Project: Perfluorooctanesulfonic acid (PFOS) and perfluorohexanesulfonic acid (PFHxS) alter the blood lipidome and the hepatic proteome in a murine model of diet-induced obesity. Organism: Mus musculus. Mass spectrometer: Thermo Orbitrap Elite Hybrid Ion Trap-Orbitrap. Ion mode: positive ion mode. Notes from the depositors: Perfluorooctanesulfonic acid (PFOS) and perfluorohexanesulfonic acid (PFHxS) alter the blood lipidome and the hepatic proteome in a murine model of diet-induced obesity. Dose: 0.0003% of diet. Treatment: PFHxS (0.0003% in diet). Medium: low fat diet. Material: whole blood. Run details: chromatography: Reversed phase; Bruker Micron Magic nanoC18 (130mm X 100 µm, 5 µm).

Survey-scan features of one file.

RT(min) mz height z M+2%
50.02 653.124 1.6e5 1 34
50.02 1225.298 1.3e5 1 95
50.02 536.165 1.1e5 1 25
50.02 549.021 1.1e5 1 30
50.02 1261.324 1.0e5 1 36
50.02 727.143 9.3e4 1 43
50.02 1021.237 9.0e4 1 93
50.02 1259.325 8.9e4 1 -
50.02 907.258 8.4e4 - -
50.02 382.044 8.4e4 - -
50.02 357.050 8.3e4 - -
50.02 541.120 7.9e4 1 28
50.02 707.168 7.7e4 1 42
50.02 711.110 7.6e4 1 46
50.02 1055.295 7.2e4 1 56
50.02 1096.257 7.0e4 1 45
50.02 841.152 6.6e4 1 54
50.02 988.211 6.5e4 1 44
50.02 801.160 6.5e4 - -
50.02 471.095 6.1e4 - -
50.02 802.161 6.1e4 1 -
50.02 767.135 5.6e4 1 69
50.02 1095.256 5.5e4 - -
50.02 433.047 5.4e4 - -
50.02 623.040 5.2e4 1 42
50.02 639.071 5.0e4 1 42
50.02 523.132 4.8e4 - -
50.02 767.172 4.5e4 1 44
50.02 565.054 4.5e4 1 -
50.02 460.951 4.1e4 - -
50.02 652.194 4.0e4 - -
50.02 593.597 3.9e4 - -
50.02 634.649 3.6e4 1 -
50.02 669.155 3.4e4 1 -
50.02 785.130 3.3e4 - -
50.02 569.384 3.3e4 - -
50.02 914.193 3.2e4 1 -
50.02 950.196 3.1e4 1 -
50.02 534.969 3.1e4 - -
50.02 983.255 3.1e4 - -
50.02 751.193 3.1e4 1 -
50.02 949.197 3.0e4 - -
50.02 547.402 2.9e4 - -
50.02 491.036 2.9e4 - -
50.02 433.065 2.8e4 - -
50.02 361.032 2.7e4 - -
50.02 1300.317 2.6e4 1 55
50.02 403.963 2.5e4 - -
50.02 713.090 2.5e4 1 -
50.02 1334.345 2.4e4 1 67
50.02 795.219 2.3e4 - -
50.02 990.189 2.2e4 1 -
50.02 952.217 2.2e4 - -
50.02 1009.363 2.2e4 - -
50.02 463.130 2.1e4 - -
50.02 549.058 2.1e4 - -
50.02 404.961 2.1e4 - -
50.08 467.102 6.1e6 1 19
50.08 553.389 1.2e5 1 -
50.08 639.628 7.1e4 1 -
50.08 987.210 6.3e4 - -
50.08 1059.250 5.8e4 1 83
50.08 631.112 5.1e4 1 46
50.08 911.213 5.0e4 1 60
50.08 1220.343 3.8e4 - -
50.08 624.199 3.5e4 - -
50.08 984.253 3.5e4 1 -
50.08 623.614 3.4e4 1 -
50.08 550.628 3.3e4 1 -
50.08 1136.249 2.9e4 - -
50.08 691.136 2.8e4 - -
50.08 443.105 2.7e4 - -
50.08 537.535 2.3e4 - -
50.08 358.048 2.3e4 - -
50.08 633.149 2.2e4 - -
50.08 442.011 2.2e4 - -
50.15 401.341 5.9e5 1 3
50.15 423.324 6.2e4 1 -
50.15 765.154 3.4e4 - -
50.15 766.159 3.4e4 - -
50.15 493.387 2.9e4 - -
50.15 989.188 2.2e4 - -
50.29 832.239 4.2e5 1 57
50.29 1054.294 6.9e4 - -
50.29 1221.343 4.4e4 1 79
50.29 982.254 4.2e4 - -
50.29 1058.293 2.8e4 - -
50.29 483.076 2.7e4 1 -
50.29 645.203 2.6e4 - -
50.35 781.187 1.1e7 1 60
50.35 505.106 8.9e6 1 -
50.35 741.195 6.7e6 1 58
50.35 725.163 1.0e6 1 38
50.35 462.147 4.1e5 1 18
50.35 999.287 2.5e5 - -
50.35 1147.324 1.3e5 1 57
50.35 1001.285 1.3e5 - -
50.35 1146.324 1.1e5 - -
50.35 601.178 1.1e5 1 -
50.35 906.257 9.9e4 - -
50.35 850.249 7.0e4 1 46
50.35 1072.305 6.2e4 1 93
50.35 908.256 5.9e4 1 -
50.35 389.112 5.8e4 1 -
50.35 1003.284 2.5e4 - -
50.35 762.180 2.2e4 1 -
50.41 508.101 8.8e4 - -
50.41 798.160 5.3e4 - -
50.54 776.233 4.1e6 1 54
50.60 799.158 4.3e4 1 -
50.81 797.159 8.6e4 - -
50.81 718.573 5.2e4 1 -
50.81 803.169 4.1e4 1 47
50.81 747.572 2.4e4 - -
50.81 603.175 2.3e4 - -
50.81 784.583 2.2e4 - -
50.87 789.617 9.5e4 1 -
50.87 758.569 8.6e4 1 -
50.87 735.572 3.0e4 1 -
50.87 814.630 2.8e4 1 -
50.87 732.553 2.4e4 1 -
50.87 617.154 2.3e4 1 -
50.87 763.593 2.3e4 - -
51.01 352.340 8.5e5 1 -
51.01 744.589 3.7e4 - -
51.22 788.614 1.9e5 - -
51.22 746.568 4.4e4 - -
51.29 760.585 1.8e6 1 9
51.29 786.599 4.0e5 1 -
51.29 782.566 2.4e5 1 7
51.29 734.569 7.8e4 - -
51.29 808.581 5.3e4 1 -
51.29 703.573 4.9e4 1 -
51.29 383.331 4.4e4 - -
51.29 810.598 3.2e4 1 -
51.50 399.080 2.4e4 - -
51.97 395.102 1.2e5 1 1
52.32 605.549 6.3e4 1 -
52.32 577.518 2.6e4 1 -
52.42 393.086 4.7e4 1 -
52.56 451.164 4.5e5 1 2
52.56 473.146 2.0e5 1 2
52.56 494.324 7.5e4 1 -
52.56 570.547 4.1e4 1 6
52.63 478.329 7.8e4 1 2
52.63 476.313 3.3e4 1 -
52.63 489.111 3.0e4 1 -
52.63 502.329 2.5e4 - -
53.09 520.339 8.5e4 1 3
53.47 478.329 2.2e4 - -
53.53 777.233 4.3e5 - -
53.53 778.231 3.6e5 1 16
